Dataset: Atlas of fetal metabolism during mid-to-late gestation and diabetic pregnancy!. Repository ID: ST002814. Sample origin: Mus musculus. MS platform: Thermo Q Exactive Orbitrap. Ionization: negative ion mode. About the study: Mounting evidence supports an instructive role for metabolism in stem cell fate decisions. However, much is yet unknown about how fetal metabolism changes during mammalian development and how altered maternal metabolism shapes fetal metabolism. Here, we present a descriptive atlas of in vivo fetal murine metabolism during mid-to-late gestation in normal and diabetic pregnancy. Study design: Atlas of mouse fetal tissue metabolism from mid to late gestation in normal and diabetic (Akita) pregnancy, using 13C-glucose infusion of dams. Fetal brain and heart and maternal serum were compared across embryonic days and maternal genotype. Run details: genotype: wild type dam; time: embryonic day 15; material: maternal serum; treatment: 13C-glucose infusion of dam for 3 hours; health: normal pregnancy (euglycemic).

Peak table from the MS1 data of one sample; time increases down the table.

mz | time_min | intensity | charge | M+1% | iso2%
265.996 | 6.88 | 1.7e5 | - | - | -
263.998 | 6.88 | 1.7e5 | - | - | -
72.992 | 6.88 | 1.1e5 | - | - | -
304.133 | 6.88 | 8.9e4 | - | - | -
186.087 | 6.88 | 7.8e4 | - | - | -
323.078 | 6.88 | 6.9e4 | - | - | -
391.108 | 6.93 | 3.9e5 | 1 | 39 | -
215.069 | 6.93 | 3.0e5 | - | - | -
221.014 | 6.93 | 2.3e5 | - | - | -
402.103 | 6.93 | 2.0e5 | - | - | -
196.022 | 6.93 | 1.7e5 | - | - | -
253.008 | 6.93 | 1.6e5 | - | - | -
398.097 | 6.93 | 1.5e5 | - | - | -
182.987 | 6.93 | 1.1e5 | - | - | -
247.059 | 6.93 | 8.8e4 | - | - | -
373.075 | 6.93 | 7.9e4 | - | - | -
233.987 | 6.93 | 7.7e4 | - | - | -
102.018 | 6.93 | 7.4e4 | - | - | -
159.065 | 6.93 | 6.1e4 | - | - | -
405.114 | 6.93 | 5.9e4 | - | - | -
194.979 | 6.99 | 2.9e5 | - | - | -
195.057 | 6.99 | 2.8e5 | - | - | -
403.052 | 6.99 | 2.7e5 | - | - | -
381.133 | 6.99 | 2.5e5 | - | - | -
216.992 | 6.99 | 2.5e5 | - | - | -
212.019 | 6.99 | 1.8e5 | - | - | -
369.083 | 6.99 | 1.8e5 | - | - | -
215.055 | 6.99 | 1.4e5 | - | - | -
316.114 | 6.99 | 9.2e4 | - | - | -
312.105 | 6.99 | 8.1e4 | - | - | -
379.126 | 6.99 | 7.3e4 | - | - | -
255.013 | 6.99 | 6.6e4 | - | - | -
91.029 | 7.03 | 3.3e5 | - | - | -
376.116 | 7.03 | 2.9e5 | - | - | -
195.124 | 7.03 | 2.7e5 | - | - | -
377.119 | 7.03 | 2.4e5 | - | - | -
216.942 | 7.03 | 2.2e5 | - | - | -
359.108 | 7.03 | 1.9e5 | - | - | -
388.123 | 7.03 | 1.7e5 | - | - | -
378.123 | 7.03 | 1.6e5 | - | - | -
345.103 | 7.03 | 1.6e5 | - | - | -
195.062 | 7.03 | 1.4e5 | - | - | -
170.056 | 7.03 | 1.3e5 | - | - | -
195.014 | 7.03 | 1.3e5 | - | - | -
190.037 | 7.03 | 1.3e5 | - | - | -
392.128 | 7.03 | 1.1e5 | - | - | -
280.063 | 7.03 | 8.4e4 | - | - | -
155.058 | 7.03 | 8.3e4 | - | - | -
403.080 | 7.03 | 8.1e4 | - | - | -
165.062 | 7.03 | 8.1e4 | - | - | -
409.100 | 7.03 | 8.0e4 | - | - | -
221.008 | 7.03 | 8.0e4 | - | - | -
96.994 | 7.03 | 5.8e4 | - | - | -
292.103 | 7.03 | 5.8e4 | - | - | -
468.150 | 7.03 | 5.6e4 | - | - | -
284.266 | 7.03 | 5.2e4 | - | - | -
115.029 | 7.08 | 3.1e5 | - | - | -
215.045 | 7.08 | 3.1e5 | - | - | -
217.113 | 7.08 | 2.8e5 | - | - | -
221.138 | 7.08 | 2.5e5 | - | - | -
221.060 | 7.08 | 2.1e5 | - | - | -
293.009 | 7.08 | 2.0e5 | - | - | -
352.092 | 7.08 | 1.9e5 | - | - | -
318.040 | 7.08 | 1.8e5 | - | - | -
288.084 | 7.08 | 1.6e5 | - | - | -
277.032 | 7.08 | 1.3e5 | - | - | -
318.094 | 7.08 | 1.1e5 | - | - | -
295.006 | 7.08 | 7.9e4 | - | - | -
198.090 | 7.08 | 6.4e4 | - | - | -
324.061 | 7.08 | 6.1e4 | - | - | -
320.038 | 7.08 | 6.0e4 | - | - | -
227.102 | 7.08 | 5.0e4 | - | - | -
166.037 | 7.13 | 3.9e5 | - | - | -
297.107 | 7.13 | 3.3e5 | - | - | -
334.124 | 7.13 | 2.4e5 | - | - | -
221.063 | 7.13 | 2.3e5 | - | - | -
216.118 | 7.13 | 1.5e5 | - | - | -
299.104 | 7.13 | 1.1e5 | - | - | -
188.019 | 7.13 | 1.0e5 | - | - | -
340.144 | 7.13 | 8.9e4 | - | - | -
86.031 | 7.13 | 7.9e4 | - | - | -
555.193 | 7.13 | 7.7e4 | - | - | -
217.020 | 7.19 | 2.8e5 | - | - | -
375.130 | 7.19 | 2.6e5 | - | - | -
217.018 | 7.19 | 2.2e5 | - | - | -
103.997 | 7.19 | 2.0e5 | - | - | -
215.999 | 7.19 | 2.0e5 | - | - | -
183.962 | 7.19 | 2.0e5 | - | - | -
217.116 | 7.19 | 2.0e5 | - | - | -
168.034 | 7.19 | 1.6e5 | - | - | -
121.040 | 7.19 | 1.5e5 | - | - | -
444.103 | 7.19 | 1.0e5 | - | - | -
343.090 | 7.19 | 9.7e4 | - | - | -
216.985 | 7.19 | 8.7e4 | - | - | -
140.070 | 7.19 | 8.4e4 | - | - | -
96.016 | 7.19 | 6.5e4 | - | - | -
470.112 | 7.19 | 4.8e4 | - | - | -
215.118 | 7.24 | 4.1e5 | - | - | -
217.064 | 7.24 | 3.7e5 | - | - | -
511.159 | 7.24 | 3.5e5 | - | - | -
